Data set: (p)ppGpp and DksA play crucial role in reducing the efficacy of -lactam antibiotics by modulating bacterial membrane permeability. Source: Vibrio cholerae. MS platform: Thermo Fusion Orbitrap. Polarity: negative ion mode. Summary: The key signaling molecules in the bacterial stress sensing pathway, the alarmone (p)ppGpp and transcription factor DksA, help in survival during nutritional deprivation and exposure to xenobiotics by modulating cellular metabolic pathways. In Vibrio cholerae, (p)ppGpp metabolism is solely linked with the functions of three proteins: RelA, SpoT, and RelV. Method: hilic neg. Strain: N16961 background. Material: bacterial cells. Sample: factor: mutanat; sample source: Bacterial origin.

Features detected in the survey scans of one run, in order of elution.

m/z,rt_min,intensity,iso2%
272.9697,17.46,5.3e3,-
382.8864,17.46,4.7e3,-
144.0746,17.49,5.1e3,-
156.0665,17.49,4.9e3,-
164.0352,17.49,4.7e3,-
116.9723,17.52,5.0e4,-
524.7718,17.52,5.4e3,-
134.0470,17.55,3.0e4,-
388.9129,17.55,6.3e3,-
484.8419,17.55,5.4e3,-
387.2756,17.55,4.6e3,-
272.8381,17.61,4.9e3,-
208.9943,17.64,4.9e3,-
380.8895,17.67,5.6e3,-
98.9667,17.70,4.7e4,-
129.0555,17.70,3.7e4,-
127.0011,17.70,3.2e4,-
220.1469,17.70,2.7e4,-
296.9189,17.70,5.2e3,-
622.7489,17.76,4.8e3,-
98.9667,17.79,4.6e4,-
112.0402,17.79,5.1e3,-
176.9810,17.82,5.6e3,-
98.0246,17.85,3.6e4,-
291.0275,17.85,6.8e3,-
187.0975,17.85,6.7e3,-
129.0555,17.87,3.8e4,-
126.0307,17.87,4.7e3,-
127.0011,17.90,3.3e4,-
169.0869,17.90,5.8e3,-
428.8569,17.90,5.3e3,-
338.7755,17.90,5.2e3,-
134.0471,17.93,3.0e4,-
256.9661,17.93,4.7e3,-
286.8901,17.96,2.2e4,-
362.9381,17.96,9.4e3,-
98.9667,17.99,5.1e4,-
114.0195,17.99,1.4e4,-
648.7906,17.99,5.9e3,-
318.8645,17.99,5.5e3,-
426.8778,17.99,4.7e3,-
115.0399,18.05,4.1e4,-
157.0869,18.05,3.6e4,-
117.0192,18.05,1.8e4,-
141.0920,18.05,5.0e3,-
352.9451,18.08,9.0e3,-
378.8647,18.08,5.7e3,-
167.9870,18.08,4.7e3,-
116.9723,18.14,4.6e4,-
127.0011,18.14,3.5e4,-
114.0559,18.17,5.5e3,-
221.1503,18.17,5.3e3,-
326.1109,18.17,5.0e3,-
101.0242,18.20,5.3e4,-
134.0471,18.20,3.4e4,-
530.8501,18.23,4.9e3,-
352.2132,18.23,4.7e3,-
98.9667,18.26,5.0e4,-
111.0086,18.26,4.6e3,-
180.0877,18.29,8.4e3,-
158.0902,18.29,4.7e3,-
134.0358,18.32,5.1e3,-
352.9192,18.35,4.7e3,-
230.9235,18.38,7.4e3,-
136.9226,18.38,5.4e3,-
177.0920,18.38,4.6e3,-
143.0712,18.41,4.0e4,-
290.9358,18.41,5.9e3,-
151.0511,18.41,5.1e3,-
98.0246,18.43,3.3e4,-
83.0249,18.43,2.7e4,-
72.9929,18.43,1.4e4,-
85.0041,18.43,8.5e3,-
116.9723,18.46,5.1e4,-
524.7717,18.46,5.0e3,-
129.0556,18.49,4.0e4,-
85.0293,18.49,5.0e3,-
686.8113,18.58,5.0e3,-
346.9284,18.58,4.7e3,-
394.8784,18.61,8.9e3,-
148.0614,18.61,7.7e3,-
130.0508,18.64,7.7e3,-
238.8011,18.64,4.9e3,-
328.9007,18.67,1.1e4,-
376.9637,18.67,4.9e3,-
590.8141,18.67,4.7e3,-
115.0399,18.70,4.1e4,-
141.0555,18.70,5.3e3,-
125.8995,18.70,5.0e3,-
111.0450,18.70,4.6e3,-
640.7201,18.70,4.6e3,-
199.0976,18.73,5.3e3,-
236.9714,18.79,5.6e3,-
143.9784,18.79,5.3e3,-
458.9097,18.79,5.0e3,-
98.9667,18.82,4.7e4,-
223.0824,18.82,5.9e3,-
129.0555,18.85,3.9e4,-
134.0471,18.85,3.4e4,-
165.0192,18.85,2.4e4,-
127.0011,18.88,3.7e4,-
112.9991,18.88,7.2e3,-
336.9713,18.88,5.5e3,-
105.0192,18.91,3.2e4,-
163.0399,18.91,6.0e3,-
330.8981,18.91,5.5e3,-
98.9667,18.94,4.8e4,-
116.9723,18.97,5.0e4,-
124.0402,18.97,1.4e4,-
648.7909,18.97,4.9e3,-
115.0399,19.00,4.4e4,-
157.0869,19.00,4.0e4,-
134.0471,19.00,3.5e4,-
264.9610,19.00,1.4e4,-
131.0712,19.00,1.2e4,-
241.1810,19.00,7.1e3,-
670.8379,19.00,5.0e3,-
171.0661,19.03,7.9e3,-
129.0556,19.06,4.3e4,-
306.8535,19.06,5.9e3,-
232.8374,19.06,4.6e3,-
115.0399,19.08,4.7e4,-
116.9723,19.08,4.4e4,-
384.8672,19.08,1.8e4,-
270.2158,19.08,4.7e3,-
83.0249,19.14,3.1e4,-
135.0310,19.14,5.1e3,-
115.0399,19.20,4.2e4,-
212.9893,19.23,9.3e3,-
129.0191,19.23,5.8e3,-
128.9594,19.23,5.7e3,-
272.9134,19.23,5.1e3,-
98.9667,19.26,4.6e4,-
99.0086,19.26,7.8e3,-
85.0293,19.26,5.3e3,-
160.9113,19.29,2.9e4,-
136.9910,19.29,6.9e3,-
164.0352,19.29,4.6e3,-
123.0198,19.29,4.6e3,-
95.0249,19.32,1.1e4,-
142.0508,19.32,1.0e4,-
87.0198,19.32,7.7e3,-
270.2078,19.32,6.4e3,-
153.0304,19.32,5.8e3,-
116.9723,19.35,4.4e4,-
158.9117,19.35,2.9e4,-
125.0355,19.35,1.2e4,-
134.9444,19.35,6.0e3,-
225.1861,19.35,5.0e3,-
171.1026,19.38,3.7e4,-
297.2437,19.38,1.8e4,-
84.0089,19.38,1.6e4,-
309.1744,19.38,1.1e4,-
113.0355,19.38,1.1e4,-
229.0018,19.38,8.4e3,-
421.2270,19.38,6.1e3,-
99.0198,19.38,5.7e3,-
152.0464,19.38,5.7e3,-
295.2281,19.38,5.0e3,-
129.0304,19.38,4.9e3,-
172.9578,19.41,3.0e4,-
323.1689,19.41,9.6e3,-
353.2005,19.41,8.6e3,-
395.1302,19.41,8.0e3,-
241.2174,19.44,3.5e4,-
293.1796,19.44,3.2e4,-
109.0406,19.44,2.6e4,-
409.1459,19.44,1.9e4,-
169.8771,19.44,1.9e4,-
423.1616,19.44,1.3e4,-
168.9805,19.44,1.2e4,-
299.2593,19.44,1.2e4,-
107.0249,19.44,9.7e3,-
86.0245,19.44,8.5e3,-
271.2281,19.44,8.0e3,-
337.2057,19.44,7.8e3,-
213.1860,19.44,6.7e3,-
127.0512,19.44,5.3e3,-
83.0249,19.47,4.6e4,-
267.2331,19.47,1.4e4,-
122.0358,19.47,7.5e3,-
121.0405,19.47,5.7e3,-
173.0818,19.47,5.5e3,-
269.2488,19.50,4.5e4,-
171.8742,19.50,6.7e3,-
93.0092,19.50,6.1e3,-
82.0296,19.50,4.8e3,-
328.1687,19.53,2.0e4,-
167.8775,19.53,1.9e4,-
137.0355,19.53,1.3e4,-
136.0515,19.53,1.1e4,-
148.0515,19.53,6.8e3,-
202.9604,19.53,6.5e3,-
114.9361,19.53,5.9e3,-
140.0351,19.53,5.6e3,-
98.9667,19.56,4.5e4,-
352.2131,19.56,3.1e4,-
234.1501,19.56,3.0e4,-
224.1657,19.56,2.5e4,-
222.9681,19.56,1.3e4,-
118.0409,19.56,1.2e4,-
172.0628,19.56,1.2e4,-
235.1215,19.56,8.2e3,-
134.0358,19.56,7.9e3,-
330.1658,19.56,7.7e3,-
338.8935,19.56,7.1e3,-
558.8924,19.56,5.2e3,-
208.9943,19.56,5.1e3,-
114.0559,19.56,4.9e3,-
134.8945,19.59,4.9e4,-
220.9710,19.59,3.6e4,-
157.0519,19.59,1.1e4,-
171.0676,19.59,9.9e3,-
436.8706,19.59,8.9e3,-
148.0259,19.59,7.5e3,-
120.0565,19.59,7.1e3,-
232.9791,19.59,7.0e3,-
80.9166,19.59,6.8e3,-
221.1548,19.59,6.4e3,-
124.0515,19.59,6.0e3,-
228.0082,19.59,5.9e3,-
536.8453,19.59,5.8e3,-
144.0566,19.59,5.2e3,-
116.0252,19.59,4.8e3,-
239.0598,19.59,4.7e3,-
105.0456,19.59,4.7e3,-
179.0381,19.62,3.7e4,-
91.0300,19.62,2.7e4,-
467.2442,19.62,2.1e4,-
92.0252,19.62,1.2e4,-
337.3116,19.62,1.1e4,-
244.9612,19.62,1.1e4,-
311.2958,19.62,1.0e4,-
130.0409,19.62,7.8e3,-
280.9381,19.62,4.6e3,-
101.0242,19.65,3.7e4,-
228.0045,19.65,1.2e4,-
414.3591,19.65,1.1e4,-
125.9001,19.65,1.0e4,-
167.9832,19.68,1.6e4,-
97.0405,19.68,1.2e4,-
346.9282,19.68,1.1e4,-
460.9153,19.68,8.6e3,-
154.9472,19.68,7.2e3,-
420.9652,19.68,6.4e3,-
125.8992,19.68,6.0e3,-
440.9106,19.68,5.6e3,-
404.9525,19.68,5.2e3,-
360.9441,19.68,4.9e3,-
350.9225,19.68,4.7e3,-
334.8958,19.71,1.5e4,-
108.0201,19.71,6.2e3,-
416.8480,19.71,5.5e3,-
144.0453,19.71,5.4e3,-
116.9723,19.74,4.4e4,-
196.9943,19.74,1.6e4,-
132.0566,19.74,8.0e3,-
534.8480,19.74,6.9e3,-
298.8806,19.74,5.7e3,-
394.9049,19.74,4.7e3,-
123.9019,19.77,2.0e4,-
459.3271,19.77,1.7e4,-
110.0358,19.77,8.4e3,-
180.8399,19.77,7.4e3,-
414.8505,19.77,6.2e3,-
178.0621,19.77,5.6e3,-
448.8468,19.80,9.5e3,-
171.0675,19.80,6.5e3,-
522.7794,19.80,6.0e3,-
582.7352,19.80,5.0e3,-
374.9855,19.80,4.9e3,-
252.8926,19.83,3.4e4,-
524.7713,19.83,7.0e3,-
519.3483,19.83,6.5e3,-
157.0518,19.83,6.2e3,-
409.3116,19.83,5.7e3,-
508.7456,19.83,5.5e3,-
189.0894,19.83,5.4e3,-
106.0409,19.85,3.1e4,-
368.8358,19.85,2.8e4,-
194.9058,19.85,6.5e3,-
588.7512,19.85,5.3e3,-
324.9822,19.85,4.7e3,-
123.0562,19.88,7.8e3,-
416.8413,19.88,7.4e3,-
350.8697,19.91,2.0e4,-
164.0208,19.91,7.7e3,-
506.8053,19.91,7.2e3,-
446.7451,19.91,5.6e3,-
227.9829,19.91,5.4e3,-
624.7466,19.91,5.0e3,-
293.0032,19.91,4.9e3,-
384.8835,19.91,4.7e3,-
270.8588,19.94,4.5e4,-
135.8946,19.94,1.1e4,-
526.7691,19.94,7.9e3,-
332.8122,19.94,6.3e3,-
127.0763,19.94,5.4e3,-
108.0213,19.94,5.3e3,-
394.8595,19.97,1.4e4,-
490.7741,19.97,7.6e3,-
410.8262,19.97,5.7e3,-
470.7899,19.97,5.4e3,-
280.9274,19.97,5.1e3,-
370.8334,20.00,1.9e4,-
514.8185,20.00,6.6e3,-
566.7696,20.00,5.2e3,-
96.9599,20.00,5.1e3,-
225.1861,20.00,5.0e3,-
428.7917,20.03,8.8e3,-
530.7925,20.03,6.0e3,-
568.7670,20.03,5.5e3,-
396.8578,20.06,5.8e3,-
318.8644,20.09,1.1e4,-
142.9960,20.09,9.1e3,-
336.8365,20.09,7.8e3,-
542.7430,20.09,7.4e3,-
336.8880,20.09,5.9e3,-
133.9496,20.09,5.1e3,-
132.9000,20.09,4.7e3,-
272.8562,20.12,2.2e4,-
296.8825,20.12,2.2e4,-
136.8916,20.12,2.1e4,-
466.8129,20.12,1.6e4,-
580.6807,20.12,5.3e3,-
185.0819,20.12,5.2e3,-
470.7715,20.12,4.7e3,-
264.8429,20.15,9.3e3,-
354.8411,20.15,5.2e3,-
370.8150,20.18,1.6e4,-
98.9667,20.21,5.1e4,-
236.9186,20.21,1.8e4,-
220.8873,20.21,1.2e4,-
458.7998,20.24,7.0e3,-
564.7069,20.24,6.1e3,-
160.9681,20.24,6.0e3,-
93.0344,20.24,5.4e3,-
215.0328,20.24,5.3e3,-
212.9892,20.24,4.6e3,-
144.9543,20.24,4.6e3,-
328.8228,20.27,1.5e4,-
424.8024,20.27,1.4e4,-
254.8907,20.27,1.0e4,-
506.7480,20.27,9.1e3,-
378.8856,20.27,5.6e3,-
474.6904,20.27,4.8e3,-
100.9854,20.27,4.7e3,-
360.3122,20.30,4.9e4,-
238.8594,20.30,1.1e4,-
346.2965,20.30,1.0e4,-
78.9187,20.30,6.9e3,-
392.9377,20.30,4.7e3,-
160.9493,20.33,2.1e4,-
94.9804,20.33,2.0e4,-
310.8513,20.33,1.7e4,-
432.8155,20.33,1.1e4,-
392.7971,20.33,1.1e4,-
384.7839,20.33,9.2e3,-
348.7863,20.33,8.5e3,-
446.7635,20.33,6.6e3,-
298.8617,20.33,6.1e3,-
434.7947,20.33,5.5e3,-
466.7295,20.36,7.9e3,-
134.9444,20.36,7.4e3,-
484.7584,20.36,6.5e3,-
118.9181,20.36,5.7e3,-
196.9834,20.36,5.0e3,-
200.1737,20.36,4.7e3,-
236.8613,20.39,4.1e4,-
326.8252,20.39,2.5e4,-
159.9652,20.39,2.0e4,-
444.7658,20.39,1.6e4,-
460.7972,20.39,6.5e3,-
336.8177,20.39,5.9e3,-
214.8713,20.39,5.7e3,-
590.7490,20.39,4.7e3,-
510.7248,20.39,4.7e3,-
228.8481,20.42,3.4e4,-
334.8384,20.42,2.3e4,-
442.7685,20.42,1.6e4,-
294.8199,20.42,9.4e3,-
410.7686,20.42,9.0e3,-
372.7943,20.42,6.5e3,-
542.7251,20.42,5.5e3,-
408.7710,20.45,1.3e4,-
230.8453,20.45,1.3e4,-
400.7578,20.48,1.3e4,-
408.8283,20.48,1.1e4,-
516.7010,20.48,7.8e3,-
298.1565,20.48,4.9e3,-
346.7706,20.50,1.2e4,-
212.9574,20.50,1.1e4,-
426.7938,20.50,9.6e3,-
476.6882,20.50,7.7e3,-
420.7787,20.50,6.9e3,-
444.8232,20.50,5.4e3,-
171.0669,20.50,5.3e3,-
372.8312,20.50,4.8e3,-
114.9801,20.53,5.1e4,-
468.7922,20.53,7.3e3,-
